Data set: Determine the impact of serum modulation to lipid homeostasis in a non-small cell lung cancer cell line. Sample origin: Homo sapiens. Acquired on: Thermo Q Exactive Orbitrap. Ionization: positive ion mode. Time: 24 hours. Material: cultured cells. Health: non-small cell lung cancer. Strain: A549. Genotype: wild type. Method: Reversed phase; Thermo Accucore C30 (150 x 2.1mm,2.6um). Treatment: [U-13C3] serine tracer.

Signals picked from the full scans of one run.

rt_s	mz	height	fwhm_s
1466	984.806	2.6e5	13
1466	919.772	1.3e5	10
1467	973.760	2.0e5	8
1467	957.787	6.3e5	12
1467	990.846	1.9e5	9
1467	1250.300	1.1e5	137
1467	596.328	9.1e4	8
1467	253.195	8.8e4	16
1467	948.747	8.6e4	9
1467	542.390	8.5e4	12
1468	923.745	6.6e5	7
1468	571.303	6.0e5	987
1468	931.850	4.0e5	7
1468	932.775	3.4e5	11
1468	612.163	1.6e5	756
1468	848.516	1.2e5	39
1468	324.238	1.1e5	207
1468	556.297	1.0e5	144
1468	586.336	1.0e5	301
1468	1058.292	9.6e4	10
1468	425.310	9.5e4	88
1468	999.778	9.3e4	13
1468	730.530	1.5e5	18
1468	966.732	1.3e5	7
1468	530.311	1.2e5	87
1468	484.348	1.1e5	39
1469	645.665	8.8e4	13
1469	905.755	2.3e5	6
1469	939.714	1.6e5	9
1469	764.572	1.6e5	10
1469	985.839	1.3e5	5
1469	1007.875	1.1e5	18
1470	586.307	3.2e5	981
1470	934.821	2.3e5	9
1470	947.746	1.8e5	10
1470	541.290	1.5e5	22
1470	998.286	1.0e5	19
1471	908.234	1.5e5	18
1471	522.204	1.5e5	708
1471	610.595	9.3e4	20
1471	966.846	4.6e5	10
1471	906.835	3.2e5	8
1471	1350.371	2.6e5	10
1471	776.232	2.4e5	23
1471	596.222	1.6e5	726
1471	984.837	1.6e5	6
1471	932.859	1.3e5	13
1471	763.414	1.3e5	20
1471	1206.331	1.2e5	14
1471	357.066	1.2e5	407
1471	1228.298	1.1e5	10
1471	910.256	1.1e5	21
1471	918.826	1.1e5	5
1471	621.598	1.1e5	62
1471	482.153	8.5e4	7
1472	628.194	6.2e5	960
1472	556.406	3.3e5	858
1472	436.217	3.3e5	965
1472	790.588	3.2e5	124
1472	594.160	2.2e5	24
1472	358.367	1.4e5	61
1472	1015.849	1.3e5	7
1472	360.362	1.1e5	709
1472	369.428	1.1e5	132
1472	925.269	1.1e5	23
1472	788.573	9.9e4	125
1472	630.621	8.6e4	12
1472	644.493	8.5e4	33
1472	702.213	3.8e5	948
1472	384.295	2.6e5	886
1472	965.835	2.3e5	10
1472	913.760	2.3e5	9
1472	888.443	1.6e5	16
1472	960.893	1.5e5	8
1472	588.353	1.3e5	143
1472	804.488	1.3e5	19
1472	924.269	1.1e5	24
1472	497.259	1.1e5	277
1472	713.556	1.1e5	3
1472	670.241	1.1e5	26
1472	960.834	1.0e5	6
1472	694.328	9.9e4	184
1472	1356.365	9.5e4	5
1473	605.550	2.3e5	9
1473	852.248	1.0e5	19
1473	1030.877	3.6e5	12
1473	730.582	3.0e5	7
1473	579.524	2.6e5	6
1473	623.310	2.3e5	968
1473	934.879	1.8e5	6
1473	552.274	1.4e5	181
1473	604.347	1.4e5	76
1473	465.216	1.3e5	474
1473	566.572	8.9e4	82
1474	940.831	5.4e5	21
1474	716.617	2.1e5	7
1474	940.718	1.9e5	9
1474	777.232	1.6e5	27
1474	575.501	1.6e5	7
1474	913.696	1.4e5	7
1474	911.815	1.3e5	7
1474	572.306	1.2e5	36
1475	572.326	2.4e5	740
1475	906.670	1.2e5	19
1475	989.832	1.1e5	5
1475	892.540	1.1e5	14
1475	909.258	1.9e5	20
1475	848.630	1.7e5	111
1475	606.553	1.1e5	7
1475	984.273	1.1e5	10
1475	760.463	1.0e5	68
1475	949.760	9.9e4	5
1475	999.288	9.5e4	5
1475	907.845	9.0e4	3
1476	445.120	3.2e5	899
1476	829.801	2.6e5	7
1476	600.467	1.4e5	510
1476	914.765	1.3e5	10
1476	999.776	1.3e5	6
1476	1315.361	9.9e4	5
1476	896.296	9.6e4	26
1476	549.486	2.7e5	9
1476	856.774	2.2e5	5
1476	630.191	2.1e5	116
1476	468.389	1.5e5	231
1476	470.259	1.4e5	258
1476	450.233	1.0e5	727
1477	983.802	3.4e5	10
1477	887.744	2.9e5	9
1477	939.819	1.6e5	7
1477	985.810	1.2e5	8
1477	250.038	1.0e5	38
1477	615.449	1.0e5	339
1477	289.058	8.7e4	3
1477	1000.778	9.3e4	6
1477	1280.350	8.8e4	12
1478	464.212	5.4e5	966
1478	845.699	5.1e5	7
1478	579.534	2.0e5	9
1478	992.863	1.4e5	24
1478	523.471	1.4e5	9
1478	537.524	1.0e5	5
1480	957.787	4.2e5	7
1480	1392.878	9.3e4	6
1480	1387.379	1.5e5	6
1480	973.760	1.1e5	6
1480	446.119	9.4e4	54
1481	693.557	3.4e5	6
1481	1056.893	1.6e5	13
1481	832.774	1.2e5	11
1484	630.622	9.1e4	17
1485	1186.287	8.9e4	15
1487	933.788	4.5e5	9
1488	949.762	1.2e5	8
1488	922.791	1.2e5	9
1488	384.193	8.6e4	40
1489	843.741	1.3e5	9
1490	1004.863	6.2e5	11
1490	921.788	1.9e5	10
1490	915.778	1.4e5	8
1491	910.822	5.8e5	9
1493	911.746	1.2e5	9
1493	946.873	9.0e4	7
1493	895.772	5.1e5	9
1493	377.398	1.4e5	7
1494	624.570	1.2e5	8
1494	619.615	5.7e5	8
1495	376.395	4.9e5	7
1495	698.595	1.3e5	6
1495	650.586	1.2e5	6
1495	889.762	1.2e5	8
1495	1322.157	1.0e5	5
1495	1280.351	1.0e5	147
1495	591.533	1.0e5	9
1495	884.806	7.1e5	7
1495	1316.198	3.8e5	5
1495	556.173	2.0e5	825
1496	870.760	2.7e5	8
1496	697.591	1.8e5	7
1497	417.729	2.1e5	600
1497	985.819	1.5e5	33
1497	858.791	1.4e5	9
1497	1377.062	9.8e4	6
1497	1034.926	9.0e4	6
1497	834.791	5.4e5	16
1497	959.803	2.6e5	11
1497	1321.155	1.2e5	5
1497	777.531	9.9e4	7
1497	557.409	9.8e4	283
1497	975.776	9.0e4	6
1498	869.757	4.4e5	9
1498	983.803	1.3e5	10
1498	885.730	1.3e5	8
1498	269.069	1.2e5	714
1498	839.746	1.1e5	16
1498	836.798	9.8e4	16
1498	520.395	8.6e4	39
1498	356.068	1.5e5	841
1498	460.275	8.8e4	25
1499	936.838	2.0e5	9
1499	957.788	1.2e5	8
1500	835.794	2.9e5	18
1501	843.741	1.9e5	8
1502	702.618	9.4e4	6
1502	809.779	4.1e5	12
1502	813.731	1.7e5	8
1502	688.201	8.9e4	6
1505	808.776	7.4e5	13
1505	810.782	1.1e5	12
1505	814.734	9.1e4	9
1506	535.510	9.9e4	11
1506	787.715	8.5e4	6
1506	537.525	1.2e5	10
1506	523.452	1.0e5	42
1507	782.760	3.9e5	6
1507	968.864	1.5e5	26
1507	861.810	1.1e5	20
1510	959.880	1.1e5	19
1511	1009.890	1.0e5	13
1511	1018.878	9.8e4	12
1512	935.803	6.1e5	10
1512	942.848	4.9e5	10
1512	951.778	1.7e5	10
1512	1011.834	1.4e5	10
1512	666.609	1.1e5	9
1513	669.558	1.3e5	9
1513	631.565	1.2e5	10
1513	579.515	9.0e4	33
1514	670.562	9.6e4	12
1514	491.374	9.6e4	15
1515	952.780	1.1e5	13
1515	908.848	2.4e5	11
1515	912.796	1.7e5	10
1515	994.878	9.3e4	20
1516	638.587	1.7e5	9
1516	892.540	9.4e4	12
1516	933.864	4.8e5	10
1516	1032.894	4.1e5	20
1516	603.534	2.8e5	6
1516	945.859	9.8e4	6
1517	998.287	8.7e4	16
1518	606.553	3.4e5	10
1518	763.415	9.0e4	41
1518	728.633	2.0e5	7
1518	588.316	1.3e5	125
1518	542.391	9.3e4	63
1519	849.810	1.1e5	8
1519	1228.299	9.0e4	35
1519	919.842	1.0e5	7
1520	605.550	6.9e5	10
1520	900.749	6.8e5	7
1520	577.518	5.2e5	7
1520	718.650	2.0e5	5
1520	453.238	1.1e5	24
1520	1363.201	3.0e5	5
1520	902.754	9.0e4	5
1520	962.911	8.7e4	6
1520	438.306	8.7e4	6
1520	984.273	8.7e4	20
1521	266.159	2.7e5	970
1521	711.547	2.4e5	8
1521	1292.311	8.9e4	12
1521	290.159	8.6e4	446
1522	913.839	1.7e5	7
1522	365.105	9.4e4	233
1522	941.732	8.9e4	6
1522	901.752	2.1e5	8
1522	778.230	1.2e5	48
1522	1206.332	1.2e5	30
1522	906.672	8.6e4	20
1522	848.517	8.6e4	16
1522	596.328	8.5e4	32
1523	500.379	6.3e5	985
1523	442.337	5.3e5	981
1523	551.270	5.3e5	981
1523	936.836	3.4e5	8
1523	580.537	2.8e5	9
1523	267.171	2.2e5	928
1523	848.806	1.3e5	11
1523	1354.370	9.7e4	11
1523	484.348	9.6e4	614
1523	516.292	9.5e4	355
1523	283.030	8.8e4	16
1523	322.176	8.5e4	5
1523	424.363	1.2e5	201
1524	1389.217	1.4e5	6
1524	884.805	1.4e5	4
1524	823.794	9.3e4	8
1524	579.534	7.3e5	10
1524	860.805	1.9e5	9
1525	551.503	3.3e5	8
1525	587.273	2.1e5	975
1525	300.061	1.0e5	288
1525	538.287	9.4e4	617
1526	873.730	4.3e5	8
1526	822.791	1.4e5	9
1526	916.780	1.1e5	6
1526	745.669	9.8e4	6
1526	861.811	9.6e4	13
1527	886.820	2.0e5	9
1527	737.563	1.9e5	8
1527	915.778	1.6e5	8
1527	686.182	9.0e4	10
1528	1058.910	1.4e5	25
1530	834.791	1.5e5	9
1533	961.819	1.3e5	27
1534	770.680	1.9e5	8
1534	944.864	3.1e5	19
1535	763.578	2.4e5	8
1535	1037.849	9.4e4	10
1536	866.817	5.0e5	7
1536	692.634	4.9e5	7
1536	946.872	8.8e4	19
1537	697.589	1.1e5	7
1538	1006.879	5.8e5	15
1539	923.803	1.4e5	9
1541	938.853	2.1e5	9
1541	678.618	2.0e5	7
1542	322.177	9.2e4	7
1543	867.778	2.3e5	8
1543	589.554	1.2e5	8
1544	1008.893	5.2e5	15
1544	610.595	1.1e5	398
1544	898.792	9.6e4	10
1544	268.263	9.4e4	577
1545	912.838	4.7e5	7
1545	868.780	1.4e5	9
1545	970.879	1.3e5	20
1545	886.822	1.1e5	6
1545	640.696	9.9e4	23
1545	897.788	1.4e5	11
1546	982.879	5.6e5	31
1547	1277.259	1.6e5	5
1548	652.602	2.7e5	7
1549	563.541	3.4e5	9
1549	842.765	1.9e5	8
1550	1270.214	5.8e5	6
1550	1275.170	1.1e5	5
1550	871.772	1.0e5	6
1551	841.762	3.6e5	10
1551	668.636	1.2e5	5
1551	661.532	1.0e5	9
1551	819.779	9.3e4	6
1551	645.558	7.2e5	8
1551	980.864	2.3e5	9
1551	1268.125	2.1e5	6
1554	1034.910	4.5e5	13
1555	1289.187	6.1e5	7
1555	939.858	9.3e4	6
1555	537.524	3.3e5	8
1555	694.650	2.0e5	6
1555	687.547	1.9e5	7
1555	1294.142	1.4e5	8
1556	815.746	2.7e5	8
1556	371.358	2.0e5	15
1556	1322.247	2.0e5	8
1557	1315.202	3.5e5	6
1557	1348.261	3.0e5	6
1557	1354.370	9.3e4	38
1559	704.633	6.4e5	7
1559	963.834	2.4e5	13
1559	720.607	1.2e5	6
1559	1341.218	9.9e4	8
1559	1046.910	1.1e5	8
1559	1375.283	9.8e4	6
1561	1296.230	1.6e5	6
1561	1342.221	8.6e4	11
1561	1060.925	2.8e5	11
1561	939.825	1.5e5	10
1561	1374.276	9.2e4	5
1562	614.587	5.2e5	7
1562	1211.139	1.5e5	4
1562	620.547	8.8e4	5
1563	1061.929	2.2e5	11
1563	730.648	3.9e5	7
1563	961.892	1.3e5	15
1563	619.542	1.2e5	7
1564	937.819	5.9e5	12
1565	953.793	1.3e5	10
1565	654.618	1.0e5	8
1566	381.297	9.0e4	123
1566	984.895	5.5e5	22
1567	723.604	4.6e5	6
1567	739.578	1.1e5	6
1568	694.640	2.4e5	15
1569	697.588	3.2e5	15
1569	989.850	9.6e4	15
1570	927.777	2.7e5	8
1570	605.550	1.5e5	8
1570	587.311	8.7e4	50
1573	607.566	1.0e5	13
1574	901.761	1.9e5	8
1574	850.822	1.2e5	12
1575	579.534	1.4e5	9
1575	322.177	9.7e4	8
1576	749.620	2.2e5	12
1577	914.854	1.1e5	8
1580	659.574	1.9e5	8
1581	336.326	8.7e4	517
1582	329.157	8.7e4	210
